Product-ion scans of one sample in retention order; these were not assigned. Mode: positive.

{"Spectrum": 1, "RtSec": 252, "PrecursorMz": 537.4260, "peaks": [[59.066,51],[134.979,11],[195.037,100],[239.002,37],[282.073,16],[343.046,27],[417.158,20],[477.323,10]]}

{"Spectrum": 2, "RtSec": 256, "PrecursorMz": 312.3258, "peaks": [[118.087,100],[312.327,93]]}

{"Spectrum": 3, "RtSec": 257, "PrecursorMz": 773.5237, "peaks": [[184.073,7],[185.076,3],[195.035,3],[579.451,20],[721.353,3],[773.527,100]]}

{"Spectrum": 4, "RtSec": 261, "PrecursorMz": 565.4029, "peaks": [[195.036,22],[310.999,8],[329.008,10],[371.054,100],[565.401,18]]}

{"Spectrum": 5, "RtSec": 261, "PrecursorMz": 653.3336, "peaks": [[129.072,4],[184.070,14],[184.083,3],[227.047,4],[283.111,12],[597.266,25],[653.335,100]]}

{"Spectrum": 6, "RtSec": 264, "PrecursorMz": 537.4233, "peaks": [[59.062,37],[59.067,48],[85.028,8],[137.137,21],[195.041,41],[238.997,28],[343.027,44],[417.149,18],[442.113,100]]}

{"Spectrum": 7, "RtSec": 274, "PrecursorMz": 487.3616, "peaks": [[148.886,6],[173.139,5],[179.002,5],[195.037,7],[232.982,18],[251.004,5],[324.908,22],[349.248,5],[427.010,100],[427.243,11],[427.268,8],[445.024,15],[445.366,5],[487.366,40]]}

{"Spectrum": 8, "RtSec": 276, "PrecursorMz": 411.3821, "peaks": [[109.102,33],[127.110,6],[217.017,100],[393.371,5],[411.381,32]]}

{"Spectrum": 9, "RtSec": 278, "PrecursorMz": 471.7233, "peaks": [[227.199,8],[270.245,57],[271.245,100],[289.260,11]]}

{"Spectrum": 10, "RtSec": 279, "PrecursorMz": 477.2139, "peaks": [[159.082,5],[213.165,8],[215.142,26],[223.051,30],[271.205,26],[279.115,32],[297.124,4],[305.034,18],[335.177,75],[361.102,26],[417.159,100]]}

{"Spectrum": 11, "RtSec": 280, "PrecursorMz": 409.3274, "peaks": [[57.076,14],[85.106,19],[137.061,4],[151.075,33],[165.089,50],[177.089,12],[179.104,4],[195.035,43],[289.212,5],[356.331,23],[391.313,24],[409.332,100]]}

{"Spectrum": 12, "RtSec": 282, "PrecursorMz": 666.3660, "peaks": [[509.182,13],[565.244,8],[621.309,100],[666.366,95]]}

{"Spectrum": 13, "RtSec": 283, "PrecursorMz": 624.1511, "peaks": [[223.054,15],[224.056,21],[281.121,20],[337.185,16],[435.158,16],[454.120,22],[455.127,23],[456.126,24],[510.193,33],[511.186,100],[512.192,75],[566.250,14],[567.252,70],[568.259,53]]}

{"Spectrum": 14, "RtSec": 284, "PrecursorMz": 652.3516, "peaks": [[223.043,5],[271.214,5],[509.188,16],[565.247,13],[605.282,6],[621.308,100],[635.302,4],[644.292,11],[652.345,50]]}

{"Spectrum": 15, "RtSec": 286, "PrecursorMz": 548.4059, "peaks": [[155.007,2],[173.023,1],[236.235,1],[331.255,2],[367.343,1],[376.393,20],[394.402,11],[474.367,2],[513.417,2],[530.394,13],[548.407,100]]}

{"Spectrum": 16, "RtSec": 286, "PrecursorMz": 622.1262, "peaks": [[223.051,29],[271.205,18],[272.208,8],[279.114,24],[280.118,9],[335.178,26],[336.178,12],[433.150,14],[453.120,35],[454.127,17],[509.184,100],[510.187,81],[565.246,69],[566.250,70]]}

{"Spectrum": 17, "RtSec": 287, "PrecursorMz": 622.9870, "peaks": [[223.050,14],[224.057,9],[279.114,12],[280.117,10],[335.176,18],[336.179,17],[453.125,14],[454.125,25],[509.184,32],[510.186,100],[511.188,11],[565.252,11],[566.252,80],[567.251,15]]}

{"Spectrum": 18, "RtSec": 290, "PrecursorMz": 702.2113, "peaks": [[184.073,7],[207.032,5],[223.063,17],[266.999,9],[281.049,18],[297.083,12],[341.016,31],[355.071,64],[371.101,60],[429.088,45],[445.120,51],[667.169,16],[702.213,100]]}

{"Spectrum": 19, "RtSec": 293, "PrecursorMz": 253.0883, "peaks": [[59.065,48],[114.954,4],[116.968,78],[134.978,7],[152.989,5],[195.036,100],[253.089,16]]}

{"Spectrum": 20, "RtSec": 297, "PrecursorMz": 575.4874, "peaks": [[557.470,9],[558.461,100],[575.480,42]]}

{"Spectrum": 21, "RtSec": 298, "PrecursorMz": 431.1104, "peaks": [[116.966,21],[134.978,14],[195.035,60],[195.056,4],[237.082,100],[431.112,18]]}

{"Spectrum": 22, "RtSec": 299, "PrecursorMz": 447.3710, "peaks": [[428.038,16],[429.398,100],[429.415,16],[447.366,6]]}

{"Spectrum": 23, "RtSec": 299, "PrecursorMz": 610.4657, "peaks": [[111.118,4],[165.090,32],[416.208,6],[431.387,100],[610.457,60]]}

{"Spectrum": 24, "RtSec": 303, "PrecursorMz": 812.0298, "peaks": [[441.990,15],[575.957,4],[618.002,100],[618.180,4],[698.521,5],[812.032,32]]}

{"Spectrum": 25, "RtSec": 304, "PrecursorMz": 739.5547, "peaks": [[474.461,22],[514.456,100],[514.479,9],[556.471,12],[556.515,19],[638.439,54],[638.463,15],[697.524,27]]}

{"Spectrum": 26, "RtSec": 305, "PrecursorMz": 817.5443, "peaks": [[163.111,8],[219.174,45],[470.232,13],[503.312,10],[526.285,11],[576.265,38],[632.342,34],[688.393,100],[697.510,29],[713.476,19],[744.449,60],[757.530,17],[800.526,30],[817.544,96]]}

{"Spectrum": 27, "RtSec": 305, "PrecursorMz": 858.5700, "peaks": [[59.064,3],[59.072,1],[184.071,4],[306.992,2],[516.476,7],[534.485,3],[638.453,1],[675.539,1],[773.507,10],[798.454,2],[798.476,10],[798.500,5],[828.481,2],[858.578,100]]}

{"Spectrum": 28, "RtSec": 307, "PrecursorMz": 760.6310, "peaks": [[86.099,6],[184.073,58],[185.072,4],[641.440,3],[689.561,4],[700.532,8],[702.499,3],[758.166,8],[760.630,100]]}

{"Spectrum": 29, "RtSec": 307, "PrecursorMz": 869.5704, "peaks": [[184.073,24],[675.542,100],[869.572,19]]}

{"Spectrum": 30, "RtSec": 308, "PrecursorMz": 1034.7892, "peaks": [[514.459,7],[638.451,18],[697.523,100],[1034.794,68]]}

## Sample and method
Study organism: Homo sapiens/Rattus norvegicus
This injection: method: QTOF positive mode
Project: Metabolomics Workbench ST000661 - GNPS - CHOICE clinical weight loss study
